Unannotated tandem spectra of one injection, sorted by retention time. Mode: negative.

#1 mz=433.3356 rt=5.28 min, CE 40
59.013 80
63.094 17
110.648 19
221.509 17
301.795 100

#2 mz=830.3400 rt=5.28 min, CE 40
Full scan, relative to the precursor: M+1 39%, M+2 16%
61.987 24
81.990 14
187.141 14
301.795 26
359.710 16
375.330 14
395.388 97
478.519 17
486.940 14
720.370 100

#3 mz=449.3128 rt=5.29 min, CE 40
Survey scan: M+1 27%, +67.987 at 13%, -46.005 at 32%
59.013 26
65.698 24
81.630 24
94.483 27
115.340 30
123.853 25
149.332 23
149.583 26
290.667 26
301.781 100

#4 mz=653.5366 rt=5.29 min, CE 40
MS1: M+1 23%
59.013 100
207.048 26
280.224 27
301.783 32
313.702 25
492.209 25
524.381 30

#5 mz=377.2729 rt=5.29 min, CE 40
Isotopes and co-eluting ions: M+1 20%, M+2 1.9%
72.874 52
259.740 56
281.029 71
301.800 100

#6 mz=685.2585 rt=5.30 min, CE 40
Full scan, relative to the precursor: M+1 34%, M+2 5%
61.987 100
62.557 13
66.531 13
79.123 15
112.195 16
168.743 14
301.808 31
398.492 13

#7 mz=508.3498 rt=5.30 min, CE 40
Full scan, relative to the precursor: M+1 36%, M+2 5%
59.013 10
61.987 100
86.985 6
159.176 7
188.000 6
301.784 10
443.922 8

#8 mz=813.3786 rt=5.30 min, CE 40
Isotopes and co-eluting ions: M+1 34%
59.951 10
61.987 100
75.913 9
88.959 9
229.167 9
301.800 11

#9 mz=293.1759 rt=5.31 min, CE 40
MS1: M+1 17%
96.959 37
136.088 27
192.115 28
193.159 56
220.146 47
221.154 100
236.105 70
249.186 21
274.880 11
293.178 77

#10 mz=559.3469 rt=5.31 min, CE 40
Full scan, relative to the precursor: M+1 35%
65.755 74
191.729 86
301.803 100
425.253 92
501.214 79

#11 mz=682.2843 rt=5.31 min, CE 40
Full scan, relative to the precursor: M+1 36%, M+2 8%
59.010 21
59.012 100
97.089 24
285.127 22
301.787 50
325.091 25
438.717 23
597.759 22
604.931 22
626.789 23

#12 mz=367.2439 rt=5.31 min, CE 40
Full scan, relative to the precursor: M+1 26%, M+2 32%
55.972 24
57.914 24
95.935 25
160.976 28
283.967 29
301.777 100
301.816 53
316.025 30
322.650 28

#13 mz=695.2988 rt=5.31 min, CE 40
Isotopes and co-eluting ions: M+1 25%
61.987 100
109.063 16
145.139 20
414.806 18

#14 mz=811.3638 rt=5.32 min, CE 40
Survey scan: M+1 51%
59.013 14
61.987 100
88.906 9
195.089 12
219.276 10
301.786 18
305.110 11
588.964 10

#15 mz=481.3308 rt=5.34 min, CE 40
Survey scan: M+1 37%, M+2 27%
61.972 73
83.053 57
179.034 62
186.831 68
229.980 62
301.789 100

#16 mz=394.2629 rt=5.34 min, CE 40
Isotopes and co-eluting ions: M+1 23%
61.987 100
107.447 18
118.490 16
137.509 16
182.309 19
312.171 23
313.570 18
322.854 17

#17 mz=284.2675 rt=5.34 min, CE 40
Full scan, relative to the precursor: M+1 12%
82.940 4
132.890 4
146.865 4
279.832 5
284.268 100

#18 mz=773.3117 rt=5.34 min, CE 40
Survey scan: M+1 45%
61.987 100
202.214 7
265.200 7
391.665 8
640.363 7
752.101 8

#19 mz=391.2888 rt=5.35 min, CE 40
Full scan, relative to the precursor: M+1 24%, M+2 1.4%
59.013 100
301.802 2
331.266 2
358.227 1

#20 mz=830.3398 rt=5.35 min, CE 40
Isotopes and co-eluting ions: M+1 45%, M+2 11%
61.987 45
301.802 14
311.975 100
316.209 15
395.390 61
720.363 43
789.757 16

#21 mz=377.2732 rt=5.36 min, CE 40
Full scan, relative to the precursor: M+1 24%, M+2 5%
64.088 65
80.001 55
301.780 100
301.813 80

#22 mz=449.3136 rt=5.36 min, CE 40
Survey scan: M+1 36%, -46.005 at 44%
60.077 100
63.348 70
77.634 69
81.938 77
83.244 72
197.006 79

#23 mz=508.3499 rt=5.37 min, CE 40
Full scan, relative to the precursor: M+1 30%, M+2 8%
59.013 15
61.987 100
105.862 9
152.835 9
215.112 9
301.775 13
301.810 10

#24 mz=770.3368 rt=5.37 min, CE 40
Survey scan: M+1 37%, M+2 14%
59.013 100
107.925 20
237.765 22
251.070 22
301.811 31
653.983 26

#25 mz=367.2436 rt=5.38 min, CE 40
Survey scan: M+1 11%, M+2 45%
54.148 95
61.327 76
91.589 84
115.254 70
301.778 100
301.812 80

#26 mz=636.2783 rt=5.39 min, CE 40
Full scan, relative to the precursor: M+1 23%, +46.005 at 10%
100.959 8
133.838 8
194.835 8
219.233 8
308.281 8
311.296 100
438.692 9
446.118 8
636.274 42

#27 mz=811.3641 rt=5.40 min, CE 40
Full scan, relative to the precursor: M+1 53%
61.987 100
69.073 9
111.011 10
181.892 10
200.050 10
261.882 11
295.690 10
301.783 16
409.343 10

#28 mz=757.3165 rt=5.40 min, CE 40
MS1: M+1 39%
61.987 100
97.054 9
134.115 10
142.095 10
301.793 18
410.470 10
434.313 10
571.324 10

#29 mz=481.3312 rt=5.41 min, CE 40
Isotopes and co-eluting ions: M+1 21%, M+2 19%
55.015 22
66.056 22
86.023 32
242.170 27
301.790 100

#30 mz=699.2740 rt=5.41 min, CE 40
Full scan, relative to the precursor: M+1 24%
61.987 46
162.854 29
301.802 100
311.296 51
331.745 29
636.277 50

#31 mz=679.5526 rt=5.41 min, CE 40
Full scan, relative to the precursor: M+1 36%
59.013 100
165.984 40
284.807 30
301.811 37
406.790 33

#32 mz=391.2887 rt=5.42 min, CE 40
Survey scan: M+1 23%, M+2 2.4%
58.910 1
59.013 100
80.045 1
85.045 1
301.802 2
331.269 2

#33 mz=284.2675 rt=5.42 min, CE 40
52.333 4
65.818 6
70.767 4
71.108 4
82.864 5
123.407 4
178.955 5
250.388 5
284.267 100

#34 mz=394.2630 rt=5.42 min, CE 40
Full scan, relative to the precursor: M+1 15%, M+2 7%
61.987 100
91.852 21
183.765 21
301.784 35

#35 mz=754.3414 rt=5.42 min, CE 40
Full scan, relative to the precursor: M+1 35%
59.010 20
59.013 100
137.085 20
144.981 20
157.914 23
301.797 37
462.441 20

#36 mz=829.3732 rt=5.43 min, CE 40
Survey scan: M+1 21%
61.987 100
254.302 12
301.780 36
394.657 11
672.652 10

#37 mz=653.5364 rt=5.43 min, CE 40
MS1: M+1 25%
59.013 100
301.796 42
471.847 34
549.500 37

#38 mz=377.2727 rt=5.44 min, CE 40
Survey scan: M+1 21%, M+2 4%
54.228 94
57.638 94
72.401 98
90.726 86
100.019 90
104.197 95
121.316 98
132.643 93
168.596 99
286.849 100

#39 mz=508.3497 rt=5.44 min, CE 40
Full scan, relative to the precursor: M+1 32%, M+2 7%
61.516 11
61.987 100
78.033 11
101.389 12
301.813 16

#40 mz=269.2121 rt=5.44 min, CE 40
59.013 25
269.212 100

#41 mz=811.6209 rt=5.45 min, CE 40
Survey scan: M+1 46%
59.013 24
61.987 17
151.045 7
241.218 46
288.293 100
301.785 35
671.024 9
681.791 9
737.583 33
778.891 9

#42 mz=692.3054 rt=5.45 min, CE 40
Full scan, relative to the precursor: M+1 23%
81.939 25
231.098 28
236.153 30
242.739 28
301.780 38
311.976 100
313.998 28
335.297 87
390.794 38
568.099 31

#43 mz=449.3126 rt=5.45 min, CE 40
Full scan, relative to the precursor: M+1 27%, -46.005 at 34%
51.383 27
127.219 28
154.078 25
167.041 25
168.392 25
301.784 100

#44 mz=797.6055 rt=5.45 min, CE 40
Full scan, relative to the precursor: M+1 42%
72.993 5
78.958 8
241.217 38
265.178 5
288.293 100
301.779 8
316.910 5
351.291 5
531.619 6
737.585 36

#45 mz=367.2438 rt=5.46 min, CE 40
210.987 73
287.774 83
301.795 100

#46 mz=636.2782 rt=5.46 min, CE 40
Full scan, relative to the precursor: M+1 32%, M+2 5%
301.777 2
311.296 100
636.277 44

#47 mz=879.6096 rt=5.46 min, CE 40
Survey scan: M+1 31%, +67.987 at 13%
86.017 10
127.000 100
224.920 10
301.769 20
301.811 32

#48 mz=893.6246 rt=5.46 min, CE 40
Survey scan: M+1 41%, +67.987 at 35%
73.975 9
141.016 100
198.127 10
289.929 11
290.798 9
301.807 12
573.038 12

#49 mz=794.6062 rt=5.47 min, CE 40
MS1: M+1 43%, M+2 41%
241.217 56
288.292 100
301.771 23
301.806 29
706.536 22
737.578 51

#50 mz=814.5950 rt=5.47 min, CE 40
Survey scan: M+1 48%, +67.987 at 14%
61.073 3
61.987 100
126.879 3
148.024 3
242.221 3
289.297 6
301.809 9
391.854 3
740.593 4

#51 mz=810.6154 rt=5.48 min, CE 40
59.013 31
78.958 14
241.218 39
287.286 100
301.776 32
301.817 17
429.511 13
736.574 38
801.568 10

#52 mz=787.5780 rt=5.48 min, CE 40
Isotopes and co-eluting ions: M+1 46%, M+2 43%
78.958 12
181.853 11
222.080 11
241.217 30
288.293 100
523.578 12
548.691 13
721.443 13
737.581 38
765.503 12

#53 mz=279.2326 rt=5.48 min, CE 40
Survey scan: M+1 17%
57.022 4
279.233 100

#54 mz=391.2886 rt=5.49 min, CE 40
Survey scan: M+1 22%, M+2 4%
59.013 100
175.002 1
301.765 3
301.808 5
308.887 1
331.266 2

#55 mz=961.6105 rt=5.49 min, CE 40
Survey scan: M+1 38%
127.000 87
141.016 14
301.780 100
301.821 22

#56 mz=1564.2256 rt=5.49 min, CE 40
241.218 38
242.221 6
288.293 100
288.329 4
289.296 25
301.797 16
468.316 4
737.583 61
738.589 58
1133.410 3

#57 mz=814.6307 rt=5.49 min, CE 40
61.987 100
142.081 3
196.917 3
242.220 3
288.293 6
289.297 8
290.300 5
301.801 4
715.069 3
740.593 6

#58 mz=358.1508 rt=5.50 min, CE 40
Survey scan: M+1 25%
59.013 100
179.973 27
184.043 81
298.129 36
301.774 87
301.816 56
334.336 32

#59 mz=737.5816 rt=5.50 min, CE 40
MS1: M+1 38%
78.958 10
142.098 2
168.042 4
218.062 2
241.217 37
288.293 100
301.799 2
466.291 3
492.016 3
737.584 17

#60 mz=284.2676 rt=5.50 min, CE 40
58.312 4
58.335 4
74.244 5
187.717 5
260.257 5
284.268 100

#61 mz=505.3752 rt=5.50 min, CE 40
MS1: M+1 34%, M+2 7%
59.013 100
295.244 2
301.794 7
445.353 8

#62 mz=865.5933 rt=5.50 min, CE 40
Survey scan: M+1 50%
112.984 48
301.794 100
301.824 11
308.071 10

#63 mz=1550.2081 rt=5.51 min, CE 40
129.011 5
241.217 33
242.222 11
288.293 100
289.296 29
301.781 8
573.104 5
737.584 88
738.588 86
769.819 8

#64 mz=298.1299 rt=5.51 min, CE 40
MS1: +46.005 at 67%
60.974 30
77.965 7
78.027 6
166.032 18
184.043 100
298.129 10

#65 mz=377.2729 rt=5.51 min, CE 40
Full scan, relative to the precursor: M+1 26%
215.630 36
301.800 100

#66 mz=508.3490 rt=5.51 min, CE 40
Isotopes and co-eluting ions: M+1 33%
50.992 21
59.013 57
61.987 100
77.044 30
165.122 27
223.918 23
272.315 22
301.780 42

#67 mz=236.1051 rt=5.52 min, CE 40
177.092 34
192.116 35
236.105 100

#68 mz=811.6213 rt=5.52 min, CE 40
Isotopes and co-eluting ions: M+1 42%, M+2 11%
59.013 21
78.958 8
168.042 3
241.217 38
287.286 2
288.254 2
288.292 100
301.787 2
466.293 4
737.584 40

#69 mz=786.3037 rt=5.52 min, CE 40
61.987 100
298.897 82
301.771 90
356.876 96
754.644 93

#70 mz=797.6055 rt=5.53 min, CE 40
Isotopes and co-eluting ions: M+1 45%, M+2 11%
78.958 10
81.953 2
168.042 3
241.217 38
287.284 1
288.254 2
288.292 100
301.794 2
466.292 4
737.583 42

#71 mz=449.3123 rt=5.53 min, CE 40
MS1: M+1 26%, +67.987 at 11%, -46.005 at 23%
72.988 32
237.096 29
301.806 100
393.122 34

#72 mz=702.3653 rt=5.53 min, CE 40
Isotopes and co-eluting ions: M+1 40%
68.995 86
68.998 12
77.885 10
112.984 100
226.091 10
289.173 10
301.798 23
397.360 12
550.829 11
693.038 14

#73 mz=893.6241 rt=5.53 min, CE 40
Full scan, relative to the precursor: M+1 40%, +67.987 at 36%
64.022 5
95.869 4
141.016 100
154.059 4
288.293 7
301.794 22
464.203 4
472.759 4
550.107 4
558.330 4

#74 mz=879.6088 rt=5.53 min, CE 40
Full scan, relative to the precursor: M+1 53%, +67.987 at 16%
127.000 100
155.905 4
158.986 5
301.804 14
547.487 6
550.136 5
741.525 6

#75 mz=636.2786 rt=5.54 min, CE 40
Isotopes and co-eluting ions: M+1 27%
164.913 10
301.810 18
311.295 100
326.909 12
426.124 12
636.275 56

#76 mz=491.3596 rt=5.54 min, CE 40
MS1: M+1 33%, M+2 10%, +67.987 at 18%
59.013 26
87.947 21
151.805 26
301.785 100

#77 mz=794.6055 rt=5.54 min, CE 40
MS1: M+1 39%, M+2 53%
241.217 34
288.292 100
301.773 15
301.811 13
326.024 9
376.097 10
453.342 8
737.585 49

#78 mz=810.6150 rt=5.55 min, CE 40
59.013 33
78.958 11
189.001 6
241.218 35
287.287 100
301.804 27
546.774 7
692.073 6
736.579 43

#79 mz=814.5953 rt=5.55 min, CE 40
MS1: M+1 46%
59.013 3
61.987 100
288.292 7
289.295 3
290.298 3
301.801 4
309.672 3
492.980 2

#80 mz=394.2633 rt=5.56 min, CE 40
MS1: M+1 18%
57.020 13
61.987 100
134.095 15
226.804 15
245.112 17
301.778 24
301.811 19
390.773 16

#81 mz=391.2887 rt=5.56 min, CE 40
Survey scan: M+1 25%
59.013 100
75.927 1
76.108 1
132.842 1
237.802 1
301.797 2
331.268 2

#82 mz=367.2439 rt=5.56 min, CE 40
91.837 26
250.265 20
301.795 100

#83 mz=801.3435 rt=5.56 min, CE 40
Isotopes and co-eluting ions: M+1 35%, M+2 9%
59.022 5
61.987 100
81.068 6
107.979 5
199.944 5
301.791 23

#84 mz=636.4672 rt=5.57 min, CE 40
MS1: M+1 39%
58.002 3
61.987 100
66.039 4
243.929 4
311.296 14

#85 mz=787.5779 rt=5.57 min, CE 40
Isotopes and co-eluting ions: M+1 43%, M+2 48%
90.920 26
220.209 29
246.773 31
288.293 80
295.995 28
301.801 100
376.971 36
737.586 38

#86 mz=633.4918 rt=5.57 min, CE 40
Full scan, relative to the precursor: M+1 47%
61.987 38
100.004 10
529.464 100
530.461 15

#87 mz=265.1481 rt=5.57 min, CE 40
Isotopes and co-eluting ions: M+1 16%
87.614 5
96.959 99
144.439 5
168.317 6
191.455 6
197.650 6
223.802 6
265.148 100

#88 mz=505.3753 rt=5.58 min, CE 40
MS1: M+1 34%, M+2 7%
59.013 100
86.122 3
301.787 4
413.836 3
445.350 6

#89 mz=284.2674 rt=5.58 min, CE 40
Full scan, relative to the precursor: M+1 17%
120.979 5
209.756 4
272.798 5
284.268 100

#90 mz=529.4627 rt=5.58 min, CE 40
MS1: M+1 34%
55.620 3
75.642 4
104.722 3
301.775 9
429.149 4
529.464 100

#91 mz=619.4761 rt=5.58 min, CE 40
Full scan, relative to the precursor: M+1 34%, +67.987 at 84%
66.913 14
272.820 16
274.250 15
301.790 28
529.462 100

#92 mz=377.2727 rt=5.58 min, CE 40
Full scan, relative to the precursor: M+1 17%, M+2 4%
72.832 43
105.819 58
112.732 45
169.543 57
171.403 51
202.387 45
301.795 100

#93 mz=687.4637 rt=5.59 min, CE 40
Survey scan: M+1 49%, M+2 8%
53.058 7
68.995 83
112.985 100
158.184 8
301.800 16
351.270 10
357.165 8

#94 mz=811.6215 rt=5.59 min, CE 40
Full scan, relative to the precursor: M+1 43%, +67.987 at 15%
59.013 21
62.928 5
78.958 9
226.782 5
241.217 40
288.293 100
301.783 14
679.437 6
737.590 34

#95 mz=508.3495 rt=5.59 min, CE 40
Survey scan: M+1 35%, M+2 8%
61.987 100
66.008 8
230.934 9
301.790 21
362.144 9
389.102 10

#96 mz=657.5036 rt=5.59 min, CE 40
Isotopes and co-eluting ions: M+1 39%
83.024 100
263.912 12
301.782 16
361.307 13
416.142 11
572.018 11

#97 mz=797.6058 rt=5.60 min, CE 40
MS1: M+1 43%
63.060 13
241.218 41
288.293 100
301.791 14
373.332 12
641.478 12
723.282 11
737.584 42

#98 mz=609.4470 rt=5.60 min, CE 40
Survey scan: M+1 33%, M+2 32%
212.276 75
288.553 73
301.787 100
545.746 77
554.076 75

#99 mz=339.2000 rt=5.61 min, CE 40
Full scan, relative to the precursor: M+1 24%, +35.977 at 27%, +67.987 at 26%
84.911 8
155.997 9
156.129 9
183.011 45
190.957 7
193.054 8
273.223 8
301.781 10
316.367 9
339.200 100

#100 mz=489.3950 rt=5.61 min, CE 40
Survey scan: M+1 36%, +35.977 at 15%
59.903 10
74.098 10
76.073 13
116.000 11
177.090 22
211.181 10
489.396 100

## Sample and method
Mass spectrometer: Thermo Q Exactive HF hybrid Orbitrap
Study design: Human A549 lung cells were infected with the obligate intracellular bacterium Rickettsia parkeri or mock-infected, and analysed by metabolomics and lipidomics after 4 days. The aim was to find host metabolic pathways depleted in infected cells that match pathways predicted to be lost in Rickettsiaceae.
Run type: blank
Data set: Evolutionary genomics identifies host-directed therapeutics to treat intracellular bacterial infections
